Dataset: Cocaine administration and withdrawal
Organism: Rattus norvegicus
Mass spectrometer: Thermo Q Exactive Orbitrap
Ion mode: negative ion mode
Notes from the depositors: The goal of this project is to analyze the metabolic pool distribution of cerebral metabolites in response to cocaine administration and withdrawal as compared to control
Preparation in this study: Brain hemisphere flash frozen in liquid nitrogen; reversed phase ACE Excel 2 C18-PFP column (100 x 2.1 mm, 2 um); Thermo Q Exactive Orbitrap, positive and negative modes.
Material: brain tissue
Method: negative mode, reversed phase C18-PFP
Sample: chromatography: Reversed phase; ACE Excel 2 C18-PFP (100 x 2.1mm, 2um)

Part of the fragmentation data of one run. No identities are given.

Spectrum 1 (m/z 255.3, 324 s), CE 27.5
[237.2,13]
[238.1,5]
[255.2,100]

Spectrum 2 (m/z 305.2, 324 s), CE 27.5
[206.2,1]
[207.3,4]
[219.2,2]
[233.2,2]
[261.2,100]
[262.4,2]
[285.2,5]
[286.5,3]
[287.3,25]
[288.3,4]
[303.3,4]

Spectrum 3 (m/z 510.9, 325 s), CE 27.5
[153.0,8]
[219.2,10]
[227.2,11]
[235.3,7]
[244.2,8]
[247.0,11]
[254.1,8]
[281.3,89]
[282.3,100]
[283.2,66]
[301.5,8]
[306.1,4]
[309.1,5]
[316.2,9]
[348.2,8]
[351.6,7]
[398.1,16]
[410.5,5]
[423.4,9]
[426.1,39]
[431.3,4]
[432.3,13]
[438.3,11]
[448.8,4]
[455.5,17]
[456.6,20]
[466.3,16]
[478.5,15]
[479.4,10]
[481.4,5]
[491.3,7]
[492.6,8]
[493.8,37]
[496.6,52]
[497.4,55]
[510.8,19]

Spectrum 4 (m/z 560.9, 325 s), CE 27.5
[255.3,3]
[256.3,2]
[273.0,1]
[278.0,3]
[279.1,6]
[280.5,5]
[281.4,6]
[282.3,1]
[295.3,1]
[296.1,3]
[297.2,2]
[386.2,1]
[427.4,100]
[428.3,17]
[429.3,4]
[453.4,2]
[473.3,3]
[474.4,4]
[487.5,2]
[499.6,3]
[502.4,1]
[515.5,1]
[516.4,2]
[517.3,1]
[518.3,3]
[528.1,2]
[533.5,2]
[541.3,6]
[543.5,3]

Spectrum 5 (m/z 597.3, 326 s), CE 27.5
[223.1,4]
[241.1,34]
[242.1,2]
[281.3,100]
[282.3,22]
[315.0,46]
[316.1,2]
[333.1,2]
[417.2,71]
[418.2,13]
[435.4,2]

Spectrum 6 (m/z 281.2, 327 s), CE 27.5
[83.1,1]
[95.0,2]
[96.9,2]
[141.3,1]
[162.9,2]
[197.2,1]
[209.3,1]
[245.2,2]
[261.2,4]
[263.3,47]
[264.2,9]
[281.3,100]

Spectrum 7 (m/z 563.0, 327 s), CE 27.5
[254.5,26]
[265.3,8]
[268.1,7]
[281.2,8]
[282.1,11]
[297.4,43]
[315.3,32]
[323.9,29]
[325.3,100]
[335.4,8]
[338.2,7]
[339.3,8]
[366.1,7]
[369.2,6]
[395.6,21]
[410.7,52]
[427.3,20]
[428.3,26]
[429.5,93]
[430.5,18]
[431.8,34]
[442.4,14]
[449.5,10]
[461.4,10]
[477.6,10]
[501.6,31]
[518.2,18]
[519.8,39]
[520.4,56]
[521.6,11]
[532.4,40]
[544.6,30]
[545.7,65]
[547.2,22]
[549.5,23]
[561.4,13]

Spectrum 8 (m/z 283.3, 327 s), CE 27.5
[110.1,1]
[111.0,3]
[111.9,3]
[135.1,2]
[182.9,1]
[212.2,1]
[246.5,12]
[262.1,4]
[263.2,7]
[264.4,100]
[265.4,13]
[283.3,36]

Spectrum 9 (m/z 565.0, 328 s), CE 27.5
[281.4,100]
[282.3,63]
[283.3,1]

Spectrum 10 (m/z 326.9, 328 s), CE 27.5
[170.0,1]
[183.1,8]
[184.0,7]
[185.0,7]
[191.1,1]
[225.1,1]
[252.2,3]
[261.5,1]
[262.1,2]
[263.2,2]
[281.3,3]
[283.6,4]
[285.4,3]
[291.2,2]
[298.3,2]
[307.4,1]
[309.2,100]
[310.3,5]
[312.2,2]
[327.2,8]

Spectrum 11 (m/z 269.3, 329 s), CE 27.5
[251.2,35]
[252.2,7]
[269.3,100]

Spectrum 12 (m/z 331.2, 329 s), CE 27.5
[233.2,12]
[234.3,3]
[287.2,100]
[288.3,13]
[295.3,2]
[313.2,83]
[314.2,19]
[331.2,6]

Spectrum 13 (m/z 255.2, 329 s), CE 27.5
[110.9,1]
[121.0,1]
[148.5,1]
[199.0,1]
[206.1,1]
[237.2,17]
[238.1,2]
[239.0,2]
[255.3,100]

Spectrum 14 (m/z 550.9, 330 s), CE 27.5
[229.2,9]
[269.3,24]
[281.3,15]
[283.3,16]
[297.3,20]
[310.4,15]
[311.3,23]
[323.2,10]
[336.4,31]
[337.4,11]
[350.6,15]
[417.4,56]
[418.5,13]
[419.3,15]
[459.6,11]
[460.9,19]
[478.3,31]
[487.8,13]
[489.2,11]
[494.4,33]
[500.2,100]
[501.2,9]
[505.5,15]
[506.5,21]
[514.2,15]
[517.7,13]
[518.6,12]
[519.5,12]
[520.5,33]
[521.5,23]
[531.3,24]
[532.4,30]
[533.3,11]
[534.2,15]
[536.7,10]
[550.8,9]

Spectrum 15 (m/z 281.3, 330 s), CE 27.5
[94.8,1]
[149.2,1]
[240.2,3]
[263.1,100]
[264.2,14]
[281.3,25]

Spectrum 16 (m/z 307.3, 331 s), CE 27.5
[97.1,2]
[233.1,1]
[263.4,3]
[271.3,3]
[274.2,1]
[286.9,3]
[287.6,1]
[289.2,100]
[290.3,24]
[307.5,2]

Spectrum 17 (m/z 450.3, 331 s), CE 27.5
[196.0,2]
[214.1,1]
[253.2,100]
[254.2,12]

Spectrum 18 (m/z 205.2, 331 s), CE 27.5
[189.1,5]
[190.2,1]
[205.1,100]

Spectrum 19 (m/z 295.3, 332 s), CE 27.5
[127.1,2]
[129.1,2]
[140.0,1]
[153.1,2]
[155.8,1]
[160.2,2]
[181.1,2]
[183.0,3]
[188.8,2]
[189.9,4]
[203.3,5]
[211.3,1]
[221.2,3]
[222.1,5]
[227.3,1]
[234.0,1]
[236.9,9]
[251.4,6]
[253.3,2]
[255.1,1]
[259.4,1]
[262.5,1]
[263.1,2]
[266.2,1]
[268.0,2]
[275.6,2]
[277.2,100]
[278.3,17]
[279.3,2]
[282.0,1]
[293.3,4]
[295.3,25]

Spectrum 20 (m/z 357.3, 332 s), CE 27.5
[233.2,1]
[259.2,9]
[279.2,9]
[313.3,100]
[314.3,4]
[339.3,10]
[340.2,1]

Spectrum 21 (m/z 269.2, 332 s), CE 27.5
[110.9,1]
[120.8,1]
[141.1,2]
[142.1,1]
[153.0,2]
[154.8,1]
[179.2,1]
[185.1,1]
[186.8,2]
[189.0,1]
[193.0,2]
[195.3,3]
[209.1,1]
[210.1,1]
[223.2,1]
[225.0,2]
[226.4,2]
[227.1,1]
[236.2,1]
[236.9,1]
[240.1,1]
[241.1,7]
[251.1,35]
[252.3,4]
[254.1,1]
[255.2,1]
[264.4,3]
[269.2,100]

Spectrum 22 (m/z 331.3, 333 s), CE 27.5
[313.3,100]
[314.2,24]
[331.3,5]

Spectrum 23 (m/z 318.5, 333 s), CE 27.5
[119.3,2]
[273.2,5]
[274.3,3]
[285.0,4]
[286.5,3]
[297.4,13]
[298.5,100]
[299.6,13]
[303.2,3]

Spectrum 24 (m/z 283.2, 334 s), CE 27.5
[96.3,2]
[138.9,1]
[169.4,2]
[179.1,4]
[188.1,2]
[226.3,6]
[253.3,2]
[264.4,12]
[265.2,99]
[266.3,3]
[283.3,100]

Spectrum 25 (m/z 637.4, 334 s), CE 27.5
[238.2,2]
[295.2,27]
[296.2,10]
[317.5,43]
[318.6,92]
[319.5,15]
[331.4,2]
[347.4,2]
[353.5,3]
[366.3,4]
[376.5,2]
[378.7,3]
[380.0,5]
[395.6,3]
[432.5,3]
[476.3,4]
[505.4,100]
[506.4,47]
[507.3,2]
[547.3,2]
[549.2,2]
[560.9,2]
[573.1,2]
[575.7,3]
[580.6,5]
[581.6,3]
[588.9,2]
[604.6,3]
[605.5,7]
[606.9,5]
[607.5,2]
[618.5,4]
[619.4,8]
[620.5,3]
[621.9,4]
[637.3,10]

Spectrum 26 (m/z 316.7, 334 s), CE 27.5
[205.3,1]
[271.3,1]
[272.3,3]
[297.4,100]
[299.4,2]

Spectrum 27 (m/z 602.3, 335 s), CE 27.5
[250.4,6]
[283.2,30]
[291.6,6]
[295.1,100]
[316.3,12]
[335.3,3]
[339.1,28]
[367.4,4]
[385.2,20]
[459.5,7]
[463.4,16]
[468.5,10]
[470.2,5]
[481.4,28]
[499.3,4]
[501.4,7]
[521.5,2]
[527.2,30]
[544.8,31]
[546.3,11]
[548.5,17]
[556.0,5]
[557.5,4]
[574.3,14]
[584.7,5]
[587.5,20]

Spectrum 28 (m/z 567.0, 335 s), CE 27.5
[262.1,21]
[296.5,22]
[298.3,23]
[308.1,15]
[311.3,52]
[313.3,88]
[314.3,40]
[317.4,20]
[326.2,25]
[336.4,23]
[337.2,27]
[364.6,24]
[365.4,34]
[380.4,38]
[381.8,71]
[447.2,18]
[452.4,26]
[461.1,30]
[465.0,17]
[475.3,16]
[477.3,35]
[508.1,19]
[511.4,21]
[522.1,24]
[523.4,24]
[534.4,46]
[535.9,58]
[536.6,20]
[538.6,25]
[545.9,21]
[547.8,60]
[549.0,100]
[550.0,86]
[550.7,17]
[551.9,19]
[565.1,55]

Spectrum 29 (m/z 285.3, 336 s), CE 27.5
[174.2,2]
[254.7,1]
[265.3,3]
[266.3,100]
[267.4,6]
[268.8,3]
[285.3,17]

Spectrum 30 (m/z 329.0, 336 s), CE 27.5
[271.3,1]
[283.3,7]
[285.2,3]
[293.5,1]
[297.8,3]
[310.3,12]
[311.3,100]
[312.3,30]
[313.3,6]
[327.3,1]
[329.4,4]

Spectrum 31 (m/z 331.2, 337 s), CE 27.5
[284.1,2]
[313.3,100]
[314.2,17]
[331.3,4]

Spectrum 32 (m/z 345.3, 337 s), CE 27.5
[313.3,100]
[314.3,22]
[327.2,2]
[331.3,5]
[332.4,1]

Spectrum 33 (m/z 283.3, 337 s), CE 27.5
[225.1,2]
[265.3,62]
[266.4,25]
[283.2,100]

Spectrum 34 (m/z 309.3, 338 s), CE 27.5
[135.1,2]
[140.8,1]
[155.1,2]
[169.0,5]
[191.2,9]
[197.1,3]
[198.0,4]
[200.3,2]
[203.0,2]
[205.1,1]
[217.2,5]
[219.3,6]
[235.1,7]
[246.3,2]
[248.8,3]
[253.4,1]
[262.3,7]
[263.4,2]
[265.3,9]
[266.4,2]
[276.0,3]
[281.5,2]
[286.1,2]
[289.0,7]
[291.4,100]
[292.4,21]
[295.1,2]
[307.3,1]
[309.3,13]

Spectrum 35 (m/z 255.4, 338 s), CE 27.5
[99.1,1]
[110.8,2]
[154.9,1]
[170.9,1]
[178.0,2]
[183.0,1]
[185.1,2]
[195.1,1]
[199.2,2]
[203.9,1]
[210.1,1]
[211.0,1]
[225.4,2]
[226.4,1]
[235.4,2]
[236.3,2]
[237.2,25]
[238.2,2]
[255.2,100]

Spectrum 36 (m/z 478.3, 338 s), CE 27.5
[213.9,1]
[281.3,100]

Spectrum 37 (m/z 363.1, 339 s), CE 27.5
[271.1,100]
[289.1,54]

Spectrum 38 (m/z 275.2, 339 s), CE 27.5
[177.1,13]
[231.1,100]
[232.2,2]
[239.3,1]
[255.2,1]
[257.2,14]
[258.2,2]

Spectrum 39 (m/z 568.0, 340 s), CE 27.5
[407.3,100]
[433.3,2]
[500.2,1]
[534.6,2]
[536.6,2]
[549.6,2]
[550.6,1]

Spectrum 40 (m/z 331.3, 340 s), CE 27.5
[313.3,100]
[314.3,24]
[331.3,5]
